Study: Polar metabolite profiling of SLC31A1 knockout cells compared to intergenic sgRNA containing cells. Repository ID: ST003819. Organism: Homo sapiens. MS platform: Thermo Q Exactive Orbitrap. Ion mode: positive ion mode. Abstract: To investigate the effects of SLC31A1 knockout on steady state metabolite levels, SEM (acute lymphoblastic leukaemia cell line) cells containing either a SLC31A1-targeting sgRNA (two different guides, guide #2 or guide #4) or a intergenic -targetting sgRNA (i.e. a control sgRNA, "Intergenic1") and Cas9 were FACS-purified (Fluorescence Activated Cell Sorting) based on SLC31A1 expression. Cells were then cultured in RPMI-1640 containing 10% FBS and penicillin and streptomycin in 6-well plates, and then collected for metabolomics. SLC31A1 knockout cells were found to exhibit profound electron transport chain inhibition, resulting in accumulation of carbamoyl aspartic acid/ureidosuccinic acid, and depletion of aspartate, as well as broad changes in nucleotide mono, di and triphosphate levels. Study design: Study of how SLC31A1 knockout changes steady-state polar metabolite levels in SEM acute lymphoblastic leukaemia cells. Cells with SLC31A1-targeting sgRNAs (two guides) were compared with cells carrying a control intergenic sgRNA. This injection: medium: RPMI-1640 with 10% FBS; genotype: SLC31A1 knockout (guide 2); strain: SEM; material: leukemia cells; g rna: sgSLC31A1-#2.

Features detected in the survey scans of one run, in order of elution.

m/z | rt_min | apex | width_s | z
169.072 | 1.94 | 3.0e5 | 7 | -
283.165 | 1.94 | 3.0e5 | 7 | -
288.217 | 1.94 | 2.8e5 | 9 | -
323.016 | 1.94 | 2.5e5 | 8 | -
202.119 | 1.94 | 2.4e5 | 7 | -
273.221 | 1.94 | 2.2e5 | 13 | -
307.190 | 1.94 | 2.0e5 | 10 | -
163.132 | 1.96 | 9.5e5 | 8 | -
333.205 | 1.96 | 5.2e5 | 31 | -
357.133 | 1.96 | 5.1e5 | 17 | -
254.211 | 1.96 | 5.1e5 | 8 | -
228.123 | 1.96 | 4.1e5 | 12 | -
286.201 | 1.96 | 3.0e5 | 12 | -
165.091 | 1.96 | 3.0e5 | 27 | -
347.015 | 1.96 | 3.0e5 | 7 | -
413.188 | 1.96 | 2.6e5 | 12 | -
139.075 | 1.96 | 2.6e5 | 18 | -
233.081 | 1.98 | 1.0e6 | 13 | -
352.132 | 1.98 | 6.3e5 | 8 | -
373.061 | 1.98 | 5.6e5 | 8 | -
487.099 | 1.98 | 5.0e5 | 16 | -
242.175 | 1.98 | 4.6e5 | 13 | -
117.055 | 1.98 | 4.4e5 | 6 | -
307.111 | 1.98 | 4.0e5 | 8 | -
189.069 | 1.98 | 3.9e5 | 5 | -
321.019 | 1.98 | 3.7e5 | 8 | -
220.133 | 1.98 | 3.7e5 | 9 | -
169.122 | 1.98 | 3.1e5 | 17 | -
244.206 | 1.98 | 3.0e5 | 17 | -
331.154 | 1.98 | 2.6e5 | 9 | -
175.075 | 1.98 | 2.6e5 | 14 | -
225.196 | 1.98 | 2.0e5 | 15 | -
195.123 | 1.98 | 1.9e5 | 5 | -
274.201 | 2.00 | 1.1e6 | 10 | -
216.196 | 2.00 | 1.1e6 | 10 | -
392.170 | 2.00 | 8.4e5 | 10 | -
331.190 | 2.00 | 8.1e5 | 13 | -
137.060 | 2.00 | 7.3e5 | 27 | -
438.169 | 2.00 | 5.9e5 | 8 | -
237.169 | 2.00 | 5.8e5 | 7 | -
476.306 | 2.00 | 3.3e5 | 12 | -
240.196 | 2.00 | 2.9e5 | 10 | -
297.130 | 2.00 | 2.8e5 | 10 | -
125.082 | 2.00 | 2.7e5 | 83 | -
111.080 | 2.00 | 2.6e5 | 6 | -
151.112 | 2.00 | 2.5e5 | 32 | -
122.071 | 2.00 | 2.4e5 | 24 | -
95.085 | 2.00 | 2.3e5 | 10 | -
277.199 | 2.00 | 2.3e5 | 101 | -
223.133 | 2.00 | 2.1e5 | 9 | -
466.174 | 2.00 | 1.6e5 | 6 | -
432.279 | 2.02 | 5.2e5 | 10 | -
169.086 | 2.02 | 3.4e5 | 15 | -
189.091 | 2.02 | 3.2e5 | 13 | -
177.127 | 2.02 | 3.0e5 | 14 | -
351.216 | 2.02 | 2.8e5 | 16 | -
318.206 | 2.02 | 2.5e5 | 8 | -
150.027 | 2.02 | 2.3e5 | 13 | -
131.107 | 2.02 | 1.7e5 | 36 | -
155.106 | 2.04 | 5.3e5 | 39 | -
375.143 | 2.04 | 3.8e5 | 14 | -
230.117 | 2.04 | 3.6e5 | 8 | -
207.149 | 2.04 | 2.7e5 | 9 | -
341.998 | 2.04 | 2.4e5 | 6 | -
243.206 | 2.04 | 2.4e5 | 9 | -
173.132 | 2.04 | 2.3e5 | 10 | -
262.143 | 2.04 | 2.0e5 | 17 | -
473.083 | 2.06 | 8.7e5 | 17 | 1
343.295 | 2.06 | 8.4e5 | 14 | 1
388.253 | 2.06 | 7.3e5 | 9 | -
184.052 | 2.06 | 6.2e5 | 10 | -
183.102 | 2.06 | 5.4e5 | 12 | -
181.159 | 2.06 | 4.4e5 | 10 | -
227.164 | 2.06 | 3.5e5 | 12 | -
297.184 | 2.06 | 2.8e5 | 10 | -
186.049 | 2.06 | 2.4e5 | 6 | -
141.091 | 2.06 | 2.2e5 | 16 | -
208.169 | 2.08 | 7.9e5 | 9 | -
309.126 | 2.08 | 5.5e5 | 9 | -
163.148 | 2.08 | 5.4e5 | 10 | -
341.138 | 2.08 | 3.2e5 | 24 | -
254.087 | 2.08 | 3.1e5 | 7 | -
240.232 | 2.08 | 2.2e5 | 12 | -
166.123 | 2.08 | 2.1e5 | 14 | -
358.183 | 2.08 | 2.1e5 | 13 | -
290.269 | 2.08 | 1.7e5 | 17 | -
150.091 | 2.08 | 1.6e5 | 7 | -
414.299 | 2.08 | 1.6e5 | 6 | -
266.172 | 2.10 | 5.9e5 | 8 | -
228.159 | 2.10 | 3.1e5 | 10 | -
124.112 | 2.10 | 2.6e5 | 7 | -
179.070 | 2.10 | 2.2e5 | 20 | -
219.050 | 2.10 | 2.1e5 | 6 | -
122.096 | 2.10 | 1.8e5 | 8 | -
179.092 | 2.10 | 1.6e5 | 5 | -
775.637 | 2.10 | 1.6e5 | 16 | -
681.481 | 2.10 | 1.6e5 | 13 | -
193.143 | 2.12 | 1.0e6 | 8 | -
395.995 | 2.12 | 5.7e5 | 9 | -
413.021 | 2.12 | 3.5e5 | 9 | -
168.138 | 2.12 | 3.4e5 | 49 | -
491.040 | 2.12 | 3.3e5 | 9 | -
327.201 | 2.12 | 3.1e5 | 7 | -
208.112 | 2.12 | 2.5e5 | 12 | -
154.123 | 2.12 | 2.1e5 | 39 | -
499.099 | 2.12 | 2.0e5 | 7 | -
348.064 | 2.12 | 1.9e5 | 9 | -
377.984 | 2.12 | 1.9e5 | 7 | -
138.055 | 2.12 | 1.6e5 | 7 | -
432.310 | 2.12 | 1.4e5 | 6 | -
165.031 | 2.14 | 1.0e6 | 6 | -
344.227 | 2.14 | 9.6e5 | 8 | -
73.065 | 2.14 | 3.7e5 | 27 | -
206.092 | 2.14 | 3.1e5 | 7 | -
156.138 | 2.14 | 2.8e5 | 16 | -
336.253 | 2.14 | 1.9e5 | 9 | -
367.209 | 2.14 | 1.7e5 | 13 | -
158.096 | 2.14 | 1.6e5 | 6 | -
151.074 | 2.14 | 1.5e5 | 30 | -
251.175 | 2.16 | 5.7e5 | 9 | -
98.071 | 2.16 | 3.8e5 | 15 | -
180.102 | 2.16 | 3.6e5 | 19 | -
101.071 | 2.16 | 3.1e5 | 27 | -
327.982 | 2.16 | 2.3e5 | 7 | -
85.076 | 2.17 | 9.9e5 | 7 | -
283.175 | 2.17 | 9.8e5 | 8 | -
233.124 | 2.17 | 3.7e5 | 12 | -
190.119 | 2.17 | 3.5e5 | 9 | -
169.072 | 2.17 | 3.0e5 | 14 | -
110.071 | 2.17 | 2.2e5 | 15 | -
231.109 | 2.17 | 2.1e5 | 6 | -
165.113 | 2.17 | 2.0e5 | 98 | -
161.092 | 2.17 | 1.9e5 | 6 | -
317.156 | 2.17 | 1.9e5 | 15 | -
155.118 | 2.17 | 1.9e5 | 23 | -
198.112 | 2.17 | 1.8e5 | 80 | -
111.080 | 2.17 | 1.5e5 | 14 | -
149.132 | 2.17 | 1.3e5 | 8 | -
300.201 | 2.19 | 9.6e5 | 8 | -
230.175 | 2.19 | 9.0e5 | 7 | -
299.076 | 2.19 | 5.1e5 | 7 | -
166.159 | 2.19 | 3.3e5 | 6 | -
208.133 | 2.19 | 3.0e5 | 13 | -
184.169 | 2.19 | 2.9e5 | 9 | -
310.248 | 2.19 | 2.7e5 | 12 | -
237.160 | 2.19 | 2.3e5 | 10 | -
199.083 | 2.19 | 2.3e5 | 13 | -
168.102 | 2.19 | 1.5e5 | 31 | -
281.149 | 2.19 | 1.4e5 | 7 | -
197.117 | 2.19 | 1.4e5 | 10 | -
263.081 | 2.19 | 1.2e5 | 16 | -
516.008 | 2.21 | 7.8e5 | 9 | 1
400.243 | 2.21 | 3.3e5 | 101 | -
179.126 | 2.21 | 2.4e5 | 23 | -
443.196 | 2.21 | 2.1e5 | 13 | -
285.130 | 2.21 | 1.6e5 | 13 | -
179.107 | 2.21 | 1.5e5 | 8 | -
200.164 | 2.21 | 1.5e5 | 8 | -
183.076 | 2.21 | 1.2e5 | 5 | -
749.583 | 2.21 | 1.2e5 | 21 | -
256.175 | 2.23 | 1.1e6 | 6 | -
451.062 | 2.23 | 6.2e5 | 7 | -
312.994 | 2.23 | 5.9e5 | 6 | -
151.086 | 2.23 | 4.4e5 | 7 | -
389.188 | 2.23 | 3.8e5 | 15 | -
200.145 | 2.23 | 3.3e5 | 6 | -
485.083 | 2.23 | 2.9e5 | 8 | -
253.104 | 2.23 | 2.8e5 | 8 | -
230.140 | 2.23 | 2.4e5 | 103 | -
326.243 | 2.23 | 2.4e5 | 7 | -
156.081 | 2.23 | 2.4e5 | 10 | -
142.123 | 2.23 | 2.3e5 | 20 | -
274.151 | 2.23 | 2.2e5 | 9 | -
258.170 | 2.23 | 2.1e5 | 8 | -
241.104 | 2.23 | 1.9e5 | 12 | -
136.076 | 2.23 | 1.8e5 | 15 | -
801.617 | 2.23 | 1.8e5 | 12 | -
441.181 | 2.23 | 1.7e5 | 9 | -
441.195 | 2.23 | 1.7e5 | 10 | -
202.119 | 2.23 | 1.7e5 | 9 | -
664.456 | 2.23 | 1.7e5 | 72 | -
450.269 | 2.23 | 1.7e5 | 6 | -
295.165 | 2.23 | 1.6e5 | 6 | -
473.220 | 2.23 | 1.6e5 | 13 | -
246.112 | 2.23 | 1.5e5 | 6 | -
503.232 | 2.23 | 1.2e5 | 9 | -
327.138 | 2.23 | 1.2e5 | 6 | -
167.107 | 2.25 | 6.4e5 | 9 | -
313.967 | 2.25 | 5.4e5 | 8 | -
262.151 | 2.25 | 4.6e5 | 6 | -
357.162 | 2.25 | 4.2e5 | 12 | -
196.097 | 2.25 | 4.2e5 | 9 | -
325.136 | 2.25 | 4.2e5 | 8 | -
305.156 | 2.25 | 4.1e5 | 7 | -
227.988 | 2.25 | 3.8e5 | 9 | -
355.146 | 2.25 | 3.7e5 | 8 | -
532.011 | 2.25 | 3.4e5 | 7 | -
267.170 | 2.25 | 3.4e5 | 8 | -
484.035 | 2.25 | 3.1e5 | 6 | -
284.132 | 2.25 | 3.1e5 | 6 | -
